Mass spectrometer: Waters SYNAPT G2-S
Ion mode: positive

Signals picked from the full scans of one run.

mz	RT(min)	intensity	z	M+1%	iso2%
414.276	0.29	1.4e2	-	-	-
202.174	0.33	2.3e2	-	-	-
342.019	0.33	2.2e2	-	-	-
388.392	0.39	2.2e2	-	-	-
983.334	0.39	2.2e2	-	-	-
177.123	0.39	1.6e2	-	-	-
286.307	0.43	2.1e2	-	-	-
416.037	0.43	1.3e2	-	-	-
376.359	0.43	1.3e2	-	-	-
984.304	0.48	2.3e2	-	-	-
115.951	0.48	2.3e2	-	-	-
501.289	0.51	2.1e2	-	-	-
91.047	0.51	2.0e2	-	-	-
911.292	0.55	2.2e2	-	-	-
166.080	0.55	2.2e2	-	-	-
257.966	0.58	2.0e2	-	-	-
140.990	0.58	1.7e2	-	-	-
196.862	0.61	2.2e2	-	-	-
301.075	0.61	1.7e2	-	-	-
327.203	0.61	1.5e2	-	-	-
159.002	0.64	2.3e2	-	-	-
414.958	0.64	2.2e2	-	-	-
368.428	0.64	1.8e2	-	-	-
707.151	0.70	2.3e2	-	-	-
202.175	0.70	2.2e2	-	-	-
179.029	0.73	2.2e2	-	-	-
284.293	0.73	2.2e2	-	-	-
985.317	0.73	2.0e2	-	-	-
213.235	0.73	1.8e2	-	-	-
191.139	0.76	2.3e2	-	-	-
389.400	0.76	2.2e2	-	-	-
1059.321	0.80	1.6e2	-	-	-
201.067	0.83	2.0e2	-	-	-
260.955	0.83	2.0e2	-	-	-
332.305	0.83	1.7e2	-	-	-
332.666	0.83	1.6e2	-	-	-
689.229	0.83	1.3e2	-	-	-
243.284	0.88	1.6e2	-	-	-
699.242	0.92	2.3e2	-	-	-
445.089	0.92	2.3e2	-	-	-
136.914	0.92	1.3e2	-	-	-
333.076	0.92	1.2e2	-	-	-
103.948	0.98	1.9e2	-	-	-
338.342	0.98	1.8e2	-	-	-
530.541	1.05	2.1e2	-	-	-
875.301	1.05	1.3e2	-	-	-
774.262	1.10	2.1e2	-	-	-
911.290	1.10	1.7e2	-	-	-
128.110	1.10	1.3e2	-	-	-
225.005	1.14	2.2e2	-	-	-
949.319	1.17	2.3e2	-	-	-
167.958	1.17	2.0e2	-	-	-
571.617	1.17	2.0e2	-	-	-
326.966	1.17	1.8e2	-	-	-
166.080	1.17	1.4e2	-	-	-
773.261	1.20	2.0e2	-	-	-
159.001	1.20	1.8e2	-	-	-
853.203	1.23	2.2e2	-	-	-
848.281	1.23	2.0e2	-	-	-
253.140	1.27	2.1e2	-	-	-
332.310	1.27	2.0e2	-	-	-
149.054	1.27	1.6e2	-	-	-
240.862	1.32	1.6e2	-	-	-
186.989	1.35	2.1e2	-	-	-
243.958	1.35	1.5e2	-	-	-
98.954	1.35	1.4e2	-	-	-
715.188	1.39	2.3e2	-	-	-
332.949	1.39	2.3e2	-	-	-
286.306	1.39	1.6e2	-	-	-
615.195	1.45	1.6e2	-	-	-
259.280	1.49	1.1e2	-	-	-
837.257	1.54	1.9e2	-	-	-
368.425	1.54	1.8e2	-	-	-
712.240	1.61	2.0e2	-	-	-
928.229	1.61	1.9e2	-	-	-
324.985	1.61	1.8e2	-	-	-
694.203	1.64	2.0e2	-	-	-
408.368	1.64	1.9e2	-	-	-
197.123	1.64	1.7e2	-	-	-
394.445	1.64	1.7e2	-	-	-
327.201	1.64	1.5e2	-	-	-
218.150	1.64	1.5e2	-	-	-
286.311	1.64	1.1e2	-	-	-
215.254	1.67	2.0e2	-	-	-
235.892	1.67	1.4e2	-	-	-
332.876	1.67	1.4e2	-	-	-
283.046	1.73	2.1e2	-	-	-
344.986	1.73	2.0e2	-	-	-
170.090	1.73	1.8e2	-	-	-
335.125	1.76	1.8e2	-	-	-
371.062	1.82	1.8e2	-	-	-
98.953	1.82	1.4e2	-	-	-
772.264	1.86	2.3e2	-	-	-
707.154	1.86	2.1e2	-	-	-
1059.346	1.86	1.6e2	-	-	-
837.271	1.89	2.3e2	-	-	-
376.362	1.89	1.8e2	-	-	-
420.974	1.89	1.3e2	-	-	-
196.862	1.94	2.4e2	-	-	-
260.953	1.94	2.0e2	-	-	-
